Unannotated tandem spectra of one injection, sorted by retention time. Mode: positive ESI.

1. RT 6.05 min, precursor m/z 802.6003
184.074 17
219.175 4
619.468 5
743.464 6
744.551 100

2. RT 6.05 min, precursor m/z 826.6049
184.073 12
627.527 3
768.550 100
826.595 33

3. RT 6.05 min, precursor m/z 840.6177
184.073 12
782.565 100
840.617 16

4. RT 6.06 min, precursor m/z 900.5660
184.073 12
706.535 100
900.568 29

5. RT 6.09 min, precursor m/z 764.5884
184.075 21
623.502 21
706.537 100

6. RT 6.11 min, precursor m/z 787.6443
184.074 28
727.563 3
729.588 100

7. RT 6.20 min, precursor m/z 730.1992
125.000 3
184.073 100
185.076 10
712.575 3

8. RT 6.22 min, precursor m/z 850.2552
184.073 4
223.062 4
266.998 3
281.050 10
297.079 5
341.021 13
355.070 42
371.101 31
429.085 16
445.118 19
503.105 6
792.553 5
815.205 12
850.245 100

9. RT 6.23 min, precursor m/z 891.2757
59.063 7
184.073 16
185.073 2
614.564 3
831.500 4
832.571 42
833.587 100
891.274 68

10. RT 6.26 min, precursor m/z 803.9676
184.073 48
185.076 5
599.503 2
621.483 11
745.473 11
758.566 4
782.565 91
783.568 100
784.569 31

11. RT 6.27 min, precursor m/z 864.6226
184.073 11
806.566 100
864.620 14

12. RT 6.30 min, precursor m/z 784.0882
86.098 3
125.000 5
184.073 100
185.076 27
186.078 5
781.053 2
782.052 2

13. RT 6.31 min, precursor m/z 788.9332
184.074 100
185.078 18
186.076 14
478.323 13
758.568 82
759.563 67
759.591 26
760.566 46
760.595 12
782.567 28
783.564 71
783.597 23
784.575 50
785.579 15

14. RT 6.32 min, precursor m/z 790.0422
184.073 9
419.252 2
478.321 5
478.337 6
479.329 3
502.330 8
526.320 5
527.327 3
599.500 3
649.512 6
661.417 3
661.919 4
758.555 3
790.041 100

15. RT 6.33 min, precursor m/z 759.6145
86.098 5
125.000 11
184.073 100
184.850 5
184.865 2
184.962 7
185.075 40
496.338 4
497.341 6
503.329 3
576.502 3
757.131 23

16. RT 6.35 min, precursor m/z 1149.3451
184.074 8
758.567 100
759.569 14
780.552 7
781.551 7
782.566 52
783.573 5
1149.340 4

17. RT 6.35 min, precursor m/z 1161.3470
184.073 10
758.565 73
759.570 13
760.574 3
780.549 11
781.550 11
782.566 100
783.573 11
804.549 6
805.552 5
806.564 9
1161.337 8

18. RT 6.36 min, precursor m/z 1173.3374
184.073 13
758.567 50
759.573 13
780.549 35
781.554 14
782.567 100
783.567 17
784.586 5
804.549 22
805.553 19
806.569 26
808.575 8
830.565 13
1173.346 24

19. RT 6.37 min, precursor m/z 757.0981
184.073 100
185.077 8
733.535 3
754.504 2

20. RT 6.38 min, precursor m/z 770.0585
184.073 23
579.531 15
580.535 100
581.537 41
597.479 7
598.486 5
721.471 8
722.477 7
752.549 6
753.555 4
758.564 51
759.566 42
760.574 4
770.058 6

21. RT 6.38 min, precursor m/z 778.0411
184.071 4
478.325 12
479.330 5
502.327 12
503.318 2
503.340 4
575.504 5
576.503 3
637.928 2
649.922 6
737.426 2
758.569 5
759.569 3
778.040 100

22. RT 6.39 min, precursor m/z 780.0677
184.073 59
185.076 7
575.499 3
597.481 12
721.469 17
758.564 87
759.567 100
760.571 49

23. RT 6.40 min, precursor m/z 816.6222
184.073 15
758.562 100
816.615 14

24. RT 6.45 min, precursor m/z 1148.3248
184.073 11
597.482 2
721.474 6
746.569 17
758.565 100
759.570 11
780.544 81
781.548 6
782.557 2
784.575 3
808.581 3
1148.333 25

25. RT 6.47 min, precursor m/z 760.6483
86.098 2
125.000 6
184.073 100
185.076 55
186.078 28
746.566 2
758.128 11
758.567 2

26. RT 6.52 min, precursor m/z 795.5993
184.073 24
579.532 48
601.518 3
623.500 12
747.492 15
778.557 7
784.582 100
785.586 17
786.591 10
787.591 8
788.594 4

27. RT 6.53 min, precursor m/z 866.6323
184.073 11
808.583 100
866.635 18

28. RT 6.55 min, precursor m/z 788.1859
125.000 3
184.073 100
185.076 38
186.077 31
187.080 5
729.477 2
772.582 8
773.584 14
774.589 7
784.578 10
785.587 15
786.589 7

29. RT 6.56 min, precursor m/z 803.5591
184.073 6
478.326 9
502.323 1
504.348 2
528.342 12
601.516 6
650.433 2
675.420 2
675.442 1
763.454 2
782.570 3
784.581 11
785.578 2
803.552 100

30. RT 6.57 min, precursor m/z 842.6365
184.074 12
784.580 100
842.635 13

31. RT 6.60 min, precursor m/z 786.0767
86.098 3
125.000 5
184.073 100
185.076 28
186.078 4
783.062 3
784.060 2

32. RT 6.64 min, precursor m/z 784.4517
86.098 4
125.001 9
184.073 100
184.963 6
185.073 3
185.169 2
496.338 6
528.344 3
601.516 3
766.572 2
782.062 21

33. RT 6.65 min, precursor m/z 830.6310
184.073 14
647.497 6
771.489 7
772.582 100

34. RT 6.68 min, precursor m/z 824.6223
184.073 16
766.572 100
824.611 37

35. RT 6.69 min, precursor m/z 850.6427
184.074 13
792.590 100
850.642 17

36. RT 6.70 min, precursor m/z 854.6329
184.073 10
796.584 100
854.634 23

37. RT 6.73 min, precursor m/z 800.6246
184.073 55
185.076 9
186.076 4
742.570 100
760.585 4
772.582 5
773.592 5

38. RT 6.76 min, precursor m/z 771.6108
184.073 44
185.076 8
186.078 5
577.514 4
599.500 11
723.490 15
724.490 2
760.581 100
761.586 17
762.584 9
763.588 8
764.594 4

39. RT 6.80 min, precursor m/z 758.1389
125.000 2
184.073 100
185.076 4

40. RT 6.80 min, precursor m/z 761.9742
86.098 4
125.000 9
184.073 100
185.076 38
186.078 3
497.340 2
759.137 7

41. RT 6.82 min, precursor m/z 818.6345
184.074 16
760.582 100

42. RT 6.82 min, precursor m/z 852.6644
184.073 12
794.602 100
852.655 11

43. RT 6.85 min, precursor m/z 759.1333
125.000 3
184.073 100
185.076 10

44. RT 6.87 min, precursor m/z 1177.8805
184.073 13
760.581 100
761.584 49
762.586 6
782.571 4
783.570 7
784.577 5
786.594 6
808.581 3
810.602 7
811.597 5
834.596 46
835.600 27
1177.867 12

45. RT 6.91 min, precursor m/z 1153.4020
184.072 10
760.579 100
761.588 14
786.592 52
787.605 8
810.567 2
810.612 3

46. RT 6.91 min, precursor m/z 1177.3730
184.073 31
758.560 27
760.577 100
761.591 23
782.570 53
783.580 35
784.579 19
786.599 98
787.612 22
808.575 55
810.600 97
811.601 31
834.586 19
1177.381 38

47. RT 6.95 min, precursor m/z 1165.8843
184.073 10
734.548 10
758.543 10
758.581 7
760.580 75
761.570 6
761.603 9
784.599 8
786.595 100
787.598 44
788.631 6
810.609 15
811.611 6
1165.876 6

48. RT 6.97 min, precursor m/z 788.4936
86.098 2
125.000 5
184.073 100
185.076 51
186.078 23
786.067 12

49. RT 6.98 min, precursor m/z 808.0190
184.073 56
185.076 6
603.530 2
625.514 8
749.506 11
786.597 79
787.600 100
788.602 40

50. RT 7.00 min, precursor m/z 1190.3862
184.073 8
625.513 3
749.503 6
760.584 8
774.599 8
784.579 3
786.596 100
787.598 18
788.604 5
808.577 99
809.582 15
810.596 19
811.603 6
1190.377 37

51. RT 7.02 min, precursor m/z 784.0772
125.000 2
184.073 100
185.076 5
760.579 2
761.578 2
782.567 2

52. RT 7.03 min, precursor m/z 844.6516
184.074 12
786.596 100
844.648 14

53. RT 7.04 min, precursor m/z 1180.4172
184.073 9
786.596 100
787.599 87
788.603 25
810.598 2

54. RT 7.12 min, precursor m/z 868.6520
184.073 10
810.596 100
868.650 17

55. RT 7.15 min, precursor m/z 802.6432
184.073 21
742.563 2
744.586 100
774.597 5
775.605 4

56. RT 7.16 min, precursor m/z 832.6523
184.073 16
649.512 11
773.507 10
774.596 100
812.615 7

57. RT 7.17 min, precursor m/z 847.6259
184.073 58
185.077 5
788.602 17
789.606 100

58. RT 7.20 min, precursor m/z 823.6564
184.074 100
185.077 12
651.529 9
775.525 12
812.610 85
813.613 10
814.613 4

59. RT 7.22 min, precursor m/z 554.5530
252.269 3
253.272 4
254.274 2
264.269 26
265.272 42
266.275 23
282.279 3
283.283 6
284.287 3
506.519 3
518.517 13
534.524 4
536.531 100

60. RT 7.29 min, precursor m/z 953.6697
184.073 14
759.633 100
953.662 23

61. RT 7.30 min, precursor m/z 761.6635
125.000 2
184.074 100
185.077 27
186.078 9
743.630 3
759.177 3

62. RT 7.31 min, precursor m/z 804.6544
184.073 17
746.599 100
804.650 25

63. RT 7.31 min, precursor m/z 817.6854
184.073 24
759.554 7
759.631 100
817.677 31

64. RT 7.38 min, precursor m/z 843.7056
184.073 19
785.647 100
843.698 15

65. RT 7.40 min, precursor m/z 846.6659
184.073 12
788.609 100
846.655 20

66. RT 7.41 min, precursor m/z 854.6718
184.072 12
796.616 100
854.665 13

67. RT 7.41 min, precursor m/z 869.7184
184.073 17
811.662 100
869.714 13

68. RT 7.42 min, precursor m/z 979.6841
184.072 14
785.646 100
979.680 18

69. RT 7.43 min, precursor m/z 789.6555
86.099 2
125.001 5
184.074 100
185.077 36
525.368 2
787.078 13

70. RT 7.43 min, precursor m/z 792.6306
184.074 13
185.077 4
186.079 4
187.083 1
637.562 1
651.533 3
733.512 1
734.583 10
789.617 5
790.082 1
792.619 100

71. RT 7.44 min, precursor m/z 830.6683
184.074 14
772.615 100
830.661 25

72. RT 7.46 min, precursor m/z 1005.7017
184.073 13
811.585 5
811.661 100
1005.687 20

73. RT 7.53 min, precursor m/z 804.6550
184.074 23
361.274 4
387.290 2
444.316 3
605.546 3
621.483 6
663.565 5
745.477 7
746.601 100
795.628 5
796.633 5
799.653 2

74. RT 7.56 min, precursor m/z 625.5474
59.063 51
195.039 3
236.238 1
237.080 5
237.095 3
431.103 2
625.544 100

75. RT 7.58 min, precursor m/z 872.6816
184.073 10
814.627 100
872.672 24

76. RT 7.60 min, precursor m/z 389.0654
116.968 27
134.979 4
152.990 2
195.036 100
371.053 23
389.065 7

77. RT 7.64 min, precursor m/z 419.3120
149.025 11
162.945 19
180.956 4
195.036 3
222.029 2
250.253 4
262.255 5
275.166 8
314.985 10
345.215 3
402.351 3
410.306 22
410.328 4
419.310 100

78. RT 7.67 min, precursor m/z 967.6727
184.072 13
773.638 100
799.664 2
967.669 21

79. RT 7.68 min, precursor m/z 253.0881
59.063 43
88.937 3
114.952 2
116.969 63
134.980 6
152.991 2
195.036 100
253.089 12

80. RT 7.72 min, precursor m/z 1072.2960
281.051 5
299.060 2
341.017 4
355.070 18
371.102 19
415.032 2
429.088 11
445.121 14
503.093 2
503.111 2
519.131 1
1037.253 6
1037.290 4
1072.300 100

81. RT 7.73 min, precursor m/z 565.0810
116.970 3
195.036 26
268.950 6
282.279 3
295.005 3
309.327 2
311.000 5
327.336 3
329.007 11
353.041 4
371.054 100
565.078 12

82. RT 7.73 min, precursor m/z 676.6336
59.063 12
184.074 10
337.277 42
339.297 29
350.226 10
600.547 6
601.510 25
676.630 100

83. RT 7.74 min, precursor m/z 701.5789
59.062 16
184.073 7
429.384 8
701.574 100

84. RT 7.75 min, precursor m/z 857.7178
184.073 16
799.661 100
857.713 14

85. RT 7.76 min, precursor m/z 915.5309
59.063 5
184.074 3
195.037 14
253.090 29
721.504 100
833.611 2
835.650 6
836.678 2
853.599 2
857.476 5
857.519 6
857.654 3
915.537 3

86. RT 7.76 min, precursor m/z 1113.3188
59.061 2
835.651 20
1113.307 27
1113.332 100

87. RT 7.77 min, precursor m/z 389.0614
116.968 24
134.979 6
195.037 100
371.058 20

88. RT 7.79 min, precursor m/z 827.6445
184.074 24
185.077 4
264.267 9
265.273 6
628.592 6
629.600 26
631.609 5
646.612 5
647.611 36
665.617 5
768.553 4
769.575 7
809.660 100
824.964 5

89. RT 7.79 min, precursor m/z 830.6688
184.074 18
385.274 8
446.336 3
772.616 100
812.682 2
830.661 57

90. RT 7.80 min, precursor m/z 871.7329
184.074 19
813.679 100
871.733 14

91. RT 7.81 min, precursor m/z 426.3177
118.922 3
136.934 2
162.946 17
180.956 2
184.073 3
222.018 5
240.031 2
264.267 16
396.783 1
409.401 1
411.322 1
417.312 20
417.824 1
426.320 100

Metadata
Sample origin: Homo sapiens
Sample: material: fasted plasma; clinical group: healthy control; method: positive mode QTOF
Data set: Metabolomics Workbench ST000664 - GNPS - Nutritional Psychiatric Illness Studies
